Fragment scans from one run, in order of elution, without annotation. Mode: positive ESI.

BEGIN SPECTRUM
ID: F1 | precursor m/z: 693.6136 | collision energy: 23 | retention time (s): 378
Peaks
693.6137 <100>
184.0733 <5>
563.4258 <5>
352.2842 <2>
663.4571 <1>
607.3891 <1>
93.0582 <1>
465.7189 <1>
104.0291 <1>
665.9517 <1>
258.9329 <1>
324.1066 <1>
301.8625 <1>
END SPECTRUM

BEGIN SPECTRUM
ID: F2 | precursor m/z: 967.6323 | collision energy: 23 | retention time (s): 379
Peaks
967.6314 <100>
685.3731 <1>
905.4849 <1>
END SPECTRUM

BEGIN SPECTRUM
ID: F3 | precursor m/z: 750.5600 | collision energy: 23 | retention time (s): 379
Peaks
184.0732 <100>
88.1120 <99>
750.5631 <34>
663.4534 <15>
607.3911 <10>
496.3392 <6>
END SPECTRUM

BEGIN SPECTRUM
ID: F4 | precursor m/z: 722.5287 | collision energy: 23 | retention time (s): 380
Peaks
663.4529 <100>
184.0732 <84>
607.3902 <61>
551.3278 <19>
380.3155 <16>
381.3187 <9>
102.1277 <6>
592.4633 <6>
664.4570 <4>
END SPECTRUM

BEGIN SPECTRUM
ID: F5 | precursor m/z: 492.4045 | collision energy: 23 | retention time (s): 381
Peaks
475.3996 <100>
58.0158 <52>
102.1276 <50>
449.5466 <49>
104.0847 <49>
167.8587 <45>
264.2686 <43>
322.6646 <42>
203.0703 <41>
143.9788 <40>
END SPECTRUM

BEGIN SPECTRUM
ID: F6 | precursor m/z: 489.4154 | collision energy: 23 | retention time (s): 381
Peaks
489.4151 <100>
471.4035 <32>
433.2483 <15>
377.1879 <10>
237.1337 <9>
405.3217 <8>
113.0892 <4>
400.9847 <4>
65.0704 <3>
283.0924 <3>
485.7846 <3>
121.8938 <3>
343.9913 <3>
END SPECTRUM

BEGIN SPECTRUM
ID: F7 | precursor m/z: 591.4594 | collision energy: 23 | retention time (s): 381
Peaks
591.4584 <100>
END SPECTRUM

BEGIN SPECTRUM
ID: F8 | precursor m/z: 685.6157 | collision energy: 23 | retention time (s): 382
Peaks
430.0894 <100>
429.0889 <73>
431.0861 <48>
356.0699 <41>
355.0703 <39>
359.0283 <33>
88.1121 <31>
360.0298 <29>
643.5875 <25>
239.0947 <16>
357.0681 <14>
221.0842 <11>
361.0264 <10>
341.0181 <9>
73.0465 <9>
225.0429 <8>
380.3524 <8>
342.0167 <8>
625.5784 <7>
89.1154 <7>
149.0450 <6>
490.0557 <6>
300.0620 <6>
295.1031 <6>
299.0615 <5>
222.0844 <5>
240.0957 <5>
102.1277 <4>
475.9999 <4>
223.0634 <4>
END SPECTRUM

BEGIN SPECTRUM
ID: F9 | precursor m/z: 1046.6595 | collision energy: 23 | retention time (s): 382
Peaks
1046.6598 <100>
884.6038 <1>
END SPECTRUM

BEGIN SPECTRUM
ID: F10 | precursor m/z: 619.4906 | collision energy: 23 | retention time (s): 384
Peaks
619.4897 <100>
END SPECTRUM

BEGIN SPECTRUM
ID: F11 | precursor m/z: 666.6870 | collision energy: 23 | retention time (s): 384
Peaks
610.4004 <100>
565.5660 <77>
554.3378 <58>
553.3345 <33>
609.3969 <21>
102.1276 <20>
498.2749 <12>
299.3055 <11>
497.2718 <11>
309.3265 <9>
281.2946 <8>
552.3303 <7>
327.3373 <6>
555.3425 <6>
309.2796 <5>
643.5911 <4>
496.2686 <4>
365.2325 <4>
184.0732 <4>
246.8848 <3>
649.5013 <3>
END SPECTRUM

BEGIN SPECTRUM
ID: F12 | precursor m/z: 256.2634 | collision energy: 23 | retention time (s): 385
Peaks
256.2633 <100>
256.1849 <1>
END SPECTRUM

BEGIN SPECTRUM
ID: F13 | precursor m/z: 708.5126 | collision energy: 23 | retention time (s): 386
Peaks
663.4531 <100>
607.3905 <67>
184.0732 <34>
551.3283 <19>
608.3945 <3>
END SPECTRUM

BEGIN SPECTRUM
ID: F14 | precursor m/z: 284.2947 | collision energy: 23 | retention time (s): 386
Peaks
284.2946 <100>
END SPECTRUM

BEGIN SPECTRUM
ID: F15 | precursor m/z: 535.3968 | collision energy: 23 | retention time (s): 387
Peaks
535.3964 <100>
299.0614 <1>
369.3000 <1>
415.0366 <1>
503.1063 <1>
281.0511 <1>
END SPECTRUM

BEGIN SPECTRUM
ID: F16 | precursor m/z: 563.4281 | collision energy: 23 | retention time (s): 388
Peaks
563.4276 <100>
563.5018 <3>
END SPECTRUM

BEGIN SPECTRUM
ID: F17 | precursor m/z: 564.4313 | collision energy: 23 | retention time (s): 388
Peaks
564.4310 <100>
299.3055 <2>
327.3361 <2>
281.2941 <2>
282.2788 <1>
310.3105 <1>
309.3259 <1>
END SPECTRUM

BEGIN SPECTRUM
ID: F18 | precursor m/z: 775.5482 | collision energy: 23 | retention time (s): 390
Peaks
339.2894 <100>
184.0733 <69>
185.0772 <6>
END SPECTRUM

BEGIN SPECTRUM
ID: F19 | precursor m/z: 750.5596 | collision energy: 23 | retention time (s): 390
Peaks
88.1120 <100>
184.0732 <28>
663.4530 <11>
607.3907 <8>
750.5618 <7>
691.4301 <6>
567.4373 <4>
496.3396 <4>
END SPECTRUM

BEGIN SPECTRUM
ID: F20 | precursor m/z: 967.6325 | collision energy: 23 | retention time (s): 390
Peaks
967.6330 <100>
685.3759 <1>
636.2516 <1>
END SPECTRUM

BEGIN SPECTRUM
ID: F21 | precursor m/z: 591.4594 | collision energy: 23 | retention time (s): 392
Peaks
591.4584 <100>
END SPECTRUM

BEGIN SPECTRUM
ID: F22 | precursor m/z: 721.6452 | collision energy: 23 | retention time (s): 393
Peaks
721.6445 <100>
184.0733 <8>
380.3160 <2>
185.0769 <2>
663.4543 <1>
607.3932 <1>
591.4626 <1>
186.0776 <1>
END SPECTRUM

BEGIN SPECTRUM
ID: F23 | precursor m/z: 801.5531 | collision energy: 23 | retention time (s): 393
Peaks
219.1743 <100>
184.0733 <34>
END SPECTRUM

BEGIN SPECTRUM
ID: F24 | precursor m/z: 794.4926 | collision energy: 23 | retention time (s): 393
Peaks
726.5037 <100>
667.4301 <26>
543.4383 <8>
184.0735 <4>
727.5039 <3>
END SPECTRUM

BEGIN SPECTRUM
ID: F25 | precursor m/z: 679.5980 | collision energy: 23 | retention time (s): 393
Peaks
184.0733 <100>
679.5966 <17>
185.0770 <15>
379.3322 <4>
397.3426 <4>
END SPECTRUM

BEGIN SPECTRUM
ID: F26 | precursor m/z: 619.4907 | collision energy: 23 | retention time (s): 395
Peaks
619.4900 <100>
END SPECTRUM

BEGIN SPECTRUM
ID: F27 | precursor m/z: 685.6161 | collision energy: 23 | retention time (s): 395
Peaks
430.0894 <100>
429.0889 <67>
431.0870 <51>
355.0698 <44>
356.0707 <35>
359.0291 <30>
88.1120 <27>
360.0294 <26>
643.5886 <23>
357.0674 <16>
221.0843 <16>
239.0949 <14>
361.0261 <10>
642.4158 <10>
341.0177 <9>
225.0427 <9>
299.0619 <8>
544.4420 <7>
164.0082 <7>
73.0466 <7>
222.0849 <7>
295.1023 <6>
380.3501 <6>
391.3055 <5>
149.0450 <5>
342.0172 <4>
296.1049 <4>
300.0618 <4>
476.0016 <4>
240.0951 <4>
END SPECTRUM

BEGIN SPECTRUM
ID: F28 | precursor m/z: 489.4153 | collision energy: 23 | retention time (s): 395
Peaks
489.4148 <100>
471.4037 <35>
433.2495 <12>
405.3208 <9>
237.1335 <8>
377.1891 <6>
429.8606 <4>
400.9808 <4>
389.1644 <4>
83.8714 <4>
END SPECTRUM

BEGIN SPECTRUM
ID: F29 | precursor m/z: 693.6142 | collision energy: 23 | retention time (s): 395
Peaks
184.0733 <100>
693.6140 <53>
185.0770 <14>
END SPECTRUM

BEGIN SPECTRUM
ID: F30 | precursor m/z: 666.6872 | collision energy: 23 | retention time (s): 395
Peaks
610.4001 <100>
565.5659 <95>
554.3378 <59>
553.3353 <41>
543.4373 <34>
609.3969 <29>
102.1276 <24>
498.2747 <16>
146.9819 <15>
497.2711 <11>
327.3373 <10>
521.4557 <10>
281.2947 <9>
299.3060 <9>
552.3300 <9>
309.2787 <8>
283.2634 <8>
309.3267 <7>
643.5850 <6>
365.2319 <6>
611.4014 <5>
496.2692 <4>
555.3386 <3>
160.1625 <3>
END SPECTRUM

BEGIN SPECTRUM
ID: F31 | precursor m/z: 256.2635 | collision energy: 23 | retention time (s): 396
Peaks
256.2632 <100>
END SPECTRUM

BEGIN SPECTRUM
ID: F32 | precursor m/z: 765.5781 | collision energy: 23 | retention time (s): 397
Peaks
102.1276 <100>
500.3942 <22>
664.4559 <22>
501.3977 <16>
103.1310 <15>
608.3940 <13>
85.1012 <5>
663.4521 <4>
482.3832 <3>
END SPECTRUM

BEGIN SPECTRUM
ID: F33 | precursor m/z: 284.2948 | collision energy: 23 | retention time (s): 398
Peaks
284.2946 <100>
END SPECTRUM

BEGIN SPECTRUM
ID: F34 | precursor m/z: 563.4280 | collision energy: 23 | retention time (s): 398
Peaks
563.4274 <100>
397.3304 <1>
END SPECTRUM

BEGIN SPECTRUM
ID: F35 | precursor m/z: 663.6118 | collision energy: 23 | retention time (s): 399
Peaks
607.3907 <100>
551.3282 <82>
495.2658 <22>
608.3943 <11>
552.3320 <8>
381.3558 <5>
380.3530 <3>
END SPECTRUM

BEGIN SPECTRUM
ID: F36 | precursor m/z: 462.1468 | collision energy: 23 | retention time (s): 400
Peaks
430.0913 <100>
360.0287 <72>
258.1830 <70>
159.1353 <61>
END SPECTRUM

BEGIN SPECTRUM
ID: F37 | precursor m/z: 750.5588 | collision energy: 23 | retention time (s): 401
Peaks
88.1120 <100>
184.0732 <55>
750.5613 <15>
663.4530 <11>
607.3906 <9>
END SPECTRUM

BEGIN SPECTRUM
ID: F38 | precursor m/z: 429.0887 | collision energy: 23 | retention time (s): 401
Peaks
360.0289 <100>
359.0286 <30>
342.0181 <26>
73.0468 <12>
91.0574 <9>
341.0178 <8>
149.0449 <7>
167.0555 <6>
361.0263 <5>
END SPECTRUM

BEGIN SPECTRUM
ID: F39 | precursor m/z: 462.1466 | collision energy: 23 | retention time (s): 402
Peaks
327.8422 <100>
409.2086 <94>
71.0445 <93>
267.1332 <91>
90.0044 <83>
END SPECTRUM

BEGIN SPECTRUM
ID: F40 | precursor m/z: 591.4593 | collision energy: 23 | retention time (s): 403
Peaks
591.4584 <100>
END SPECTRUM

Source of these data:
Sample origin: Homo sapiens
Instrument: Thermo Orbitrap Exploris 240
Study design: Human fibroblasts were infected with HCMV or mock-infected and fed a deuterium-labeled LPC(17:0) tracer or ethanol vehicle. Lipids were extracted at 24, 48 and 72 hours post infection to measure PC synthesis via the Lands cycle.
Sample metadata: strain: HFF-hTERT fibroblasts; time: 72 hours post infection; treatment: HCMV infection (TB40/E-GFP); material: cultured fibroblast cells; sample source: Primary human fibroblast cells (HFF)
Study: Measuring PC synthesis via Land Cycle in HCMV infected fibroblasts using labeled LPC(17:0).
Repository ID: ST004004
